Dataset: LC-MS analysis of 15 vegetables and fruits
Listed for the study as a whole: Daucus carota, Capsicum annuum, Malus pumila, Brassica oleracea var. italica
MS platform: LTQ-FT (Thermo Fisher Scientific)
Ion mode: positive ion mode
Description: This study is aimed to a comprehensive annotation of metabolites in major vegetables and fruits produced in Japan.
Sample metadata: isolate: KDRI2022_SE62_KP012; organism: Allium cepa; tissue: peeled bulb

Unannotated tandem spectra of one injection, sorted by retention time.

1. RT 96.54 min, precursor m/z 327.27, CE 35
<mzs>214.09 228.17 249.09 250.11 282.18 292.31 296.98 310.21</mzs>
<intensities>4.3 4.1 3.5 7.8 9.2 3.3 4.2 100.0</intensities>

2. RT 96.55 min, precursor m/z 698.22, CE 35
<mzs>285.26 299.16 312.14 324.97 330.22 341.05 379.97 398.50 401.44 423.05 429.14 435.18 459.17 480.24 483.26 493.34 495.53 496.28 523.13 539.87 595.44 600.10 609.70 610.43 630.13 631.52 635.33 638.90 645.21 649.43 662.31 666.45 670.15 679.34 680.15 683.65</mzs>
<intensities>22.5 8.0 12.7 8.0 11.9 16.6 8.9 10.8 13.9 11.9 20.5 16.3 7.9 7.6 14.3 8.4 8.7 7.6 12.1 10.8 15.6 10.6 8.6 7.6 8.4 11.6 8.0 7.9 7.1 17.0 17.5 100.0 10.9 45.3 38.4 8.2</intensities>

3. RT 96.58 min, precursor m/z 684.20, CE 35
<mzs>251.00 267.06 267.97 281.11 325.03 326.01 340.95 341.97 355.04 356.06 358.63 428.99 430.10 643.32 666.65</mzs>
<intensities>5.9 6.8 3.9 3.4 5.5 5.2 56.9 32.3 24.8 12.9 3.9 100.0 90.6 3.4 4.0</intensities>

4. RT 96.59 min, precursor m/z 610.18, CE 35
<mzs>221.10 222.15 267.06 268.12 281.06 282.04 355.07 356.10 371.82 577.87 593.39</mzs>
<intensities>4.5 5.6 20.6 9.7 6.3 10.7 73.1 100.0 3.3 4.0 4.4</intensities>

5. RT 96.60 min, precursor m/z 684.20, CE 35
<mzs>220.95 222.07 223.03 250.94 267.07 268.01 268.97 324.91 326.01 326.91 340.97 342.03 343.15 355.13 356.16 357.09 358.91 359.92 428.99 430.03 431.07 479.38 667.53 668.42</mzs>
<intensities>4.2 5.2 5.0 12.4 5.9 6.5 4.7 5.2 4.3 3.5 59.6 40.8 58.4 16.1 8.3 15.0 4.0 3.5 69.9 83.5 100.0 4.8 14.7 5.0</intensities>

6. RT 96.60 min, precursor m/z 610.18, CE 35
<mzs>221.00 223.13 266.96 268.06 269.04 281.02 282.00 283.03 285.05 305.33 354.99 356.17 357.13 373.03 563.17 594.59</mzs>
<intensities>5.2 3.7 17.9 10.5 14.9 8.2 3.4 9.2 3.3 5.2 60.5 45.2 100.0 7.7 3.1 8.5</intensities>

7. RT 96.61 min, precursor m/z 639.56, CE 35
<mzs>190.97 204.86 219.11 221.15 249.40 256.89 269.16 279.19 301.06 331.60 369.33 371.27 379.13 387.02 389.16 406.33 406.97 411.16 425.22 427.28 447.06 452.90 502.98 504.98 517.06 534.76 551.15 563.30 565.51 579.22 580.46 590.25 591.51 611.51 621.37 622.23</mzs>
<intensities>5.1 14.3 9.0 5.3 9.5 5.4 5.5 6.9 6.3 5.3 20.9 8.4 7.7 40.7 100.0 11.3 36.7 7.6 8.6 10.0 6.4 5.3 5.2 8.9 5.8 6.5 6.7 5.5 8.5 11.9 11.3 6.2 5.8 26.6 96.2 5.5</intensities>

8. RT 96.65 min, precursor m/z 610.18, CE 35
<mzs>221.01 222.12 267.00 268.01 281.13 282.08 284.97 355.00 356.06 370.84 371.95 577.81 592.38 593.31</mzs>
<intensities>4.2 3.3 19.0 11.8 9.4 13.4 4.6 80.1 100.0 3.1 8.3 4.8 4.7 4.5</intensities>

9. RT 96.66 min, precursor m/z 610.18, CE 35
<mzs>221.06 267.05 268.06 268.97 281.03 282.23 283.03 286.74 305.36 355.01 356.04 357.10 373.13 578.69 593.40</mzs>
<intensities>3.0 18.2 6.7 14.4 11.8 4.5 4.5 3.1 3.2 64.5 36.9 100.0 4.4 4.6 4.4</intensities>

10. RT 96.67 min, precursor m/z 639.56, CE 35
<mzs>201.18 204.88 218.95 273.21 302.97 305.12 321.09 324.23 329.19 333.52 345.27 367.37 371.22 373.22 379.20 387.14 389.25 390.89 406.86 417.16 425.02 429.60 436.52 504.88 508.87 525.33 556.74 563.07 579.47 583.45 590.48 604.13 608.62 611.46 620.92 621.53</mzs>
<intensities>5.5 11.5 7.3 4.9 5.7 9.3 10.8 6.1 5.0 10.3 11.0 5.3 31.5 9.4 4.2 49.3 86.6 10.9 63.0 4.7 7.9 5.6 6.6 6.8 8.9 8.6 6.8 8.1 4.6 4.5 6.9 4.3 4.6 44.8 17.1 100.0</intensities>

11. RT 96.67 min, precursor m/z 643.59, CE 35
<mzs>212.86 221.05 308.63 309.43 314.96 335.40 336.47 337.36 359.49 372.85 414.99 429.97 430.73 433.21 449.61 459.17 516.91 525.02 529.38 542.31 543.48 558.59 577.40 608.22 613.21 621.44 626.43 627.42</mzs>
<intensities>4.9 3.2 8.2 5.0 4.7 25.3 15.6 15.6 3.1 8.8 3.1 4.1 3.4 3.1 5.3 100.0 4.3 3.0 3.2 3.4 3.2 4.4 7.7 6.6 3.3 5.2 78.3 3.8</intensities>

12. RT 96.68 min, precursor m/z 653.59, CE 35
<mzs>201.10 215.02 218.84 223.10 265.23 322.97 327.16 331.45 333.19 341.09 343.07 355.10 383.27 384.77 387.21 389.38 399.25 401.14 403.23 406.68 429.10 443.30 445.35 461.10 471.19 505.26 519.87 551.35 581.51 599.46 607.44 608.29 611.44 619.38 635.03 635.66</mzs>
<intensities>7.8 5.2 5.3 3.9 7.4 3.8 8.4 6.7 5.0 4.3 5.2 6.4 26.0 4.1 13.6 12.0 7.9 6.2 11.4 3.9 4.7 6.7 5.2 7.3 5.3 4.0 7.7 3.8 3.5 3.5 4.8 4.0 5.3 4.1 23.7 100.0</intensities>

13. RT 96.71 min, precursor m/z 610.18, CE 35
<mzs>221.11 266.94 281.08 355.01 370.96</mzs>
<intensities>4.1 19.0 10.8 100.0 4.7</intensities>

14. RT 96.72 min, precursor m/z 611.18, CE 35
<mzs>221.04 222.06 266.99 268.06 281.05 281.99 285.00 355.05 356.02 370.88 371.91</mzs>
<intensities>7.8 6.4 23.1 16.5 13.4 8.8 3.2 76.6 100.0 3.6 3.3</intensities>

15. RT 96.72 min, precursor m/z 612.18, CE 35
<mzs>221.02 267.03 268.07 269.07 281.03 282.14 283.11 287.02 355.04 356.10 357.14 371.00 373.03 417.08 578.90 593.44 594.68</mzs>
<intensities>4.1 27.8 8.2 11.8 8.1 4.8 10.2 6.1 64.4 61.6 100.0 5.7 5.0 4.2 6.1 4.7 6.9</intensities>

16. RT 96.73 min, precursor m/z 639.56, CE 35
<mzs>187.05 204.81 219.04 247.20 249.14 309.48 317.26 318.91 331.25 341.33 344.93 367.36 369.36 371.34 373.36 387.24 389.29 391.10 406.89 409.19 437.18 447.21 493.44 509.35 565.47 586.05 598.02 603.27 607.91 611.50 621.50 622.42 639.59</mzs>
<intensities>3.8 4.8 5.7 3.3 5.1 3.5 4.8 4.3 12.5 3.2 4.8 4.2 10.2 17.9 9.3 16.0 100.0 3.9 27.7 3.4 3.1 3.6 7.5 4.8 6.5 5.9 5.3 7.8 12.1 11.4 69.9 4.7 4.0</intensities>

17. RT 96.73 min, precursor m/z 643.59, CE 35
<mzs>190.97 215.19 224.22 245.31 281.15 309.35 310.11 311.56 327.25 328.23 335.36 336.33 337.35 341.33 373.03 379.40 392.58 405.13 406.11 419.21 459.23 475.10 503.46 517.57 542.25 543.26 557.18 559.20 572.36 577.08 584.52 600.65 603.06 608.24 626.32 627.14</mzs>
<intensities>4.3 9.2 5.1 4.6 6.6 10.3 6.5 6.1 4.9 4.9 73.0 38.6 26.6 6.2 8.1 6.0 6.1 5.0 5.2 6.8 100.0 4.2 16.7 4.5 6.0 23.3 4.3 5.2 4.3 13.5 6.2 7.6 5.4 4.7 82.8 32.4</intensities>

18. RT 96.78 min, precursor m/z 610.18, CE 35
<mzs>221.06 267.05 281.08 355.05 370.95 577.01 591.46</mzs>
<intensities>5.6 19.1 12.6 100.0 4.8 3.3 3.2</intensities>

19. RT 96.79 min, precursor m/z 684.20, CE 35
<mzs>267.09 281.05 325.11 341.00 355.10 358.64 429.05</mzs>
<intensities>4.1 3.7 8.2 44.6 15.5 3.9 100.0</intensities>

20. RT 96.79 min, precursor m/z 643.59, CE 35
<mzs>308.42 309.33 323.42 330.21 334.80 335.52 336.26 337.20 351.03 371.90 393.34 449.17 481.14 515.13 523.09 565.31 583.32 585.64 597.25 601.86 624.93 625.78 627.04 643.70</mzs>
<intensities>3.3 3.9 5.9 3.4 14.8 100.0 44.0 6.1 4.4 5.0 4.9 3.3 4.9 3.7 3.5 3.2 5.2 3.3 3.3 5.3 15.6 16.5 4.8 12.0</intensities>

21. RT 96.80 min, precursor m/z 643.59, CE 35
<mzs>182.09 235.33 249.36 279.93 318.49 335.34 336.48 337.58 351.19 352.85 371.19 385.21 399.95 439.43 459.21 463.11 477.20 481.23 493.24 503.38 514.47 515.49 535.45 541.64 543.47 545.15 554.38 559.42 568.30 577.36 594.99 609.10 613.25 620.87 626.66 627.51</mzs>
<intensities>6.1 5.4 13.7 4.5 5.4 50.1 26.7 29.8 3.9 3.6 4.8 5.6 4.1 4.1 100.0 9.1 5.8 3.8 4.9 13.2 4.4 5.8 4.6 7.1 4.3 5.5 4.7 10.0 7.5 13.5 12.1 4.5 10.8 4.4 26.0 10.1</intensities>

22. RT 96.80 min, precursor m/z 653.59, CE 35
<mzs>215.23 229.14 271.00 299.14 319.40 323.23 355.29 363.42 369.14 371.16 375.73 383.38 387.18 389.08 400.95 403.26 431.02 443.61 445.14 471.19 491.27 565.40 570.15 579.53 600.08 635.45 636.43</mzs>
<intensities>3.6 3.3 3.3 3.1 3.2 5.9 12.8 3.3 3.5 3.8 4.0 17.4 4.8 8.9 8.7 9.2 4.4 5.2 9.1 4.5 5.1 4.9 5.1 3.4 3.2 100.0 3.6</intensities>

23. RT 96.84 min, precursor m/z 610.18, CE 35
<mzs>221.11 266.97 281.13 285.01 355.03 371.00</mzs>
<intensities>4.7 19.8 10.9 3.5 100.0 3.7</intensities>

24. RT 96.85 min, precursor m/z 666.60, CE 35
<mzs>234.49 255.11 279.07 294.24 309.54 319.13 320.31 357.31 371.42 379.25 387.19 413.30 418.39 421.28 425.60 431.20 436.33 452.15 480.53 499.18 516.46 519.13 529.66 535.27 564.32 575.74 592.45 596.74 603.11 610.44 617.44 620.46 630.22 648.63 649.60 650.31</mzs>
<intensities>8.7 42.2 9.4 11.4 11.7 10.2 20.0 17.0 20.3 12.1 13.3 11.7 7.9 11.7 8.3 8.7 8.5 7.6 9.8 9.4 10.1 17.0 10.6 24.2 21.6 16.6 10.5 18.6 9.8 76.2 17.2 23.9 9.8 100.0 15.0 9.8</intensities>

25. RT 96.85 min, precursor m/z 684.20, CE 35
<mzs>251.02 267.00 324.95 340.98 355.11 358.73 428.97 444.86 666.63</mzs>
<intensities>3.5 3.8 9.1 52.9 19.0 7.9 100.0 3.2 3.2</intensities>

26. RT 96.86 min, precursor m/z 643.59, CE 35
<mzs>294.75 308.42 323.34 335.38 336.40 337.56 373.41 444.34 445.24 625.41 626.67 643.44</mzs>
<intensities>3.2 4.7 3.8 100.0 39.1 3.4 3.0 4.2 5.8 14.4 6.7 7.2</intensities>

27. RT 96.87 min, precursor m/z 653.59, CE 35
<mzs>201.07 232.92 299.16 323.30 333.37 369.32 371.23 381.27 383.34 401.32 403.01 431.19 443.30 471.28 554.30 611.14 635.56</mzs>
<intensities>7.7 3.4 3.1 3.7 3.3 4.5 3.8 3.2 12.6 5.6 12.8 3.7 4.0 4.0 3.6 4.1 100.0</intensities>

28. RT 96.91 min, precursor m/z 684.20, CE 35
<mzs>207.01 267.01 281.09 325.11 341.02 354.97 358.21 429.05 444.94</mzs>
<intensities>3.5 6.1 3.5 6.6 57.9 20.2 4.7 100.0 3.7</intensities>

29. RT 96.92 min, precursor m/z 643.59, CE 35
<mzs>295.46 333.30 335.34 336.36 354.92 372.18 377.88 426.93 551.41 593.83 607.30 608.25 624.94 643.45</mzs>
<intensities>5.5 3.3 100.0 27.8 3.5 3.4 3.0 3.2 5.9 4.7 3.5 5.7 14.1 11.4</intensities>

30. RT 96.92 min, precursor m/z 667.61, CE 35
<mzs>255.39 277.42 287.31 303.85 307.21 312.46 329.02 341.05 358.69 369.16 377.26 385.35 399.27 429.03 445.84 483.21 485.06 493.55 503.05 523.59 537.33 549.47 551.07 560.05 562.12 567.89 575.61 576.24 607.30 609.23 631.50 635.41 636.99 647.46 649.38 650.48</mzs>
<intensities>8.9 8.6 13.3 7.6 10.1 23.0 11.8 25.6 25.8 27.0 20.4 7.9 13.6 39.5 9.5 11.4 11.8 12.1 8.9 24.9 8.3 15.9 17.5 7.5 10.1 12.7 16.6 14.3 29.1 30.2 33.8 10.1 12.8 8.8 100.0 17.3</intensities>

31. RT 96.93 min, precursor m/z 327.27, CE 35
<mzs>96.98 128.90 214.15 228.13 250.25 282.27 292.12 310.15</mzs>
<intensities>3.0 5.4 4.1 5.6 7.3 6.4 5.4 100.0</intensities>

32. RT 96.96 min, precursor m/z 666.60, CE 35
<mzs>260.66 266.94 278.18 338.41 357.18 357.97 386.60 397.73 425.37 437.28 462.98 470.18 478.33 482.64 490.43 511.49 518.08 521.32 522.13 548.44 553.35 564.29 568.67 588.84 595.59 603.67 608.98 610.21 619.17 621.25 624.89 628.04 634.55 647.30 648.52 649.52</mzs>
<intensities>15.8 20.9 15.7 16.6 15.2 28.1 20.9 17.3 18.0 32.0 29.4 37.3 24.6 25.2 32.7 17.4 19.5 22.4 32.4 32.3 22.2 18.1 18.8 21.7 25.4 29.9 24.0 45.4 14.4 56.6 16.0 18.7 49.0 37.0 77.1 100.0</intensities>

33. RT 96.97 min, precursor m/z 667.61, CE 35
<mzs>245.39 311.27 336.61 341.18 355.16 359.60 361.07 367.15 401.24 402.95 407.19 415.61 428.87 433.32 437.22 443.42 455.41 457.43 469.23 479.32 487.35 490.88 495.43 525.49 533.58 560.18 574.75 607.29 608.53 618.26 621.25 624.47 631.18 632.87 649.44 650.48</mzs>
<intensities>11.7 13.0 9.2 22.1 17.8 17.9 9.8 8.9 10.1 21.9 11.3 29.7 68.4 30.6 9.2 12.9 10.8 14.4 9.0 8.4 16.4 20.0 10.5 7.8 8.9 14.6 8.7 29.4 26.7 26.7 27.7 12.4 23.9 18.8 100.0 12.5</intensities>

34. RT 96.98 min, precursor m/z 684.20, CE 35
<mzs>251.05 267.06 280.98 325.11 326.05 340.98 342.05 355.03 356.10 358.54 359.63 428.99 430.07 625.34</mzs>
<intensities>5.5 3.9 3.5 7.6 3.7 58.2 29.1 19.1 12.1 4.7 5.5 100.0 85.6 4.1</intensities>

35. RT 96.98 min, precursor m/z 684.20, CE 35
<mzs>221.22 222.84 251.02 266.98 269.15 295.02 327.00 341.02 342.06 343.15 355.13 356.08 357.10 358.64 360.73 429.02 429.99 431.04 627.00 667.46 668.47</mzs>
<intensities>6.0 5.4 5.4 7.3 4.4 3.0 6.0 55.6 26.4 38.9 14.2 9.8 19.7 3.8 3.2 69.1 70.5 100.0 3.3 6.3 7.0</intensities>

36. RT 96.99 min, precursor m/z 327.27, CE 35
<mzs>214.07 228.07 250.24 282.15 292.28 310.16</mzs>
<intensities>4.2 4.9 5.5 4.2 4.1 100.0</intensities>

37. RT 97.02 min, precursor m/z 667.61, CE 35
<mzs>243.28 259.51 281.32 282.38 287.08 305.25 311.57 324.83 339.55 341.12 357.47 371.12 382.25 389.41 403.37 407.01 419.22 429.11 445.22 463.55 466.47 469.51 526.36 551.46 555.61 583.38 593.14 595.58 609.12 610.20 617.52 618.42 626.35 633.59 649.10 651.75</mzs>
<intensities>10.2 11.1 9.2 10.3 17.0 18.7 20.6 11.0 11.2 9.5 19.9 26.9 15.2 35.9 18.8 16.4 13.8 100.0 9.5 12.6 15.4 14.7 17.6 16.1 23.5 9.5 26.8 15.2 19.1 22.0 30.0 38.1 11.3 9.4 97.1 13.2</intensities>

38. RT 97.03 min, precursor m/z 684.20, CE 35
<mzs>207.03 221.20 251.06 266.99 268.02 281.08 282.09 325.03 325.98 341.00 342.09 355.04 356.09 358.58 359.74 428.95 429.95 444.83 625.41 666.84</mzs>
<intensities>3.1 4.4 3.9 7.4 4.3 5.2 3.7 8.4 8.5 73.3 43.2 25.1 13.2 14.0 3.9 100.0 84.9 3.0 3.5 5.5</intensities>

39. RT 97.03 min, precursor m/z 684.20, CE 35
<mzs>269.01 281.16 294.80 327.04 341.05 341.96 342.99 355.14 356.22 357.09 358.54 359.53 360.75 429.00 430.00 431.07 444.91 626.47 667.53</mzs>
<intensities>3.2 3.9 3.1 3.0 50.2 23.1 34.1 14.4 8.3 6.6 3.8 4.2 4.0 47.2 44.5 100.0 4.5 3.6 8.9</intensities>

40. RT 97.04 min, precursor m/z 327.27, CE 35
<mzs>128.86 214.13 228.14 250.16 282.26 292.17 310.17</mzs>
<intensities>3.2 3.6 4.7 5.6 7.2 3.3 100.0</intensities>
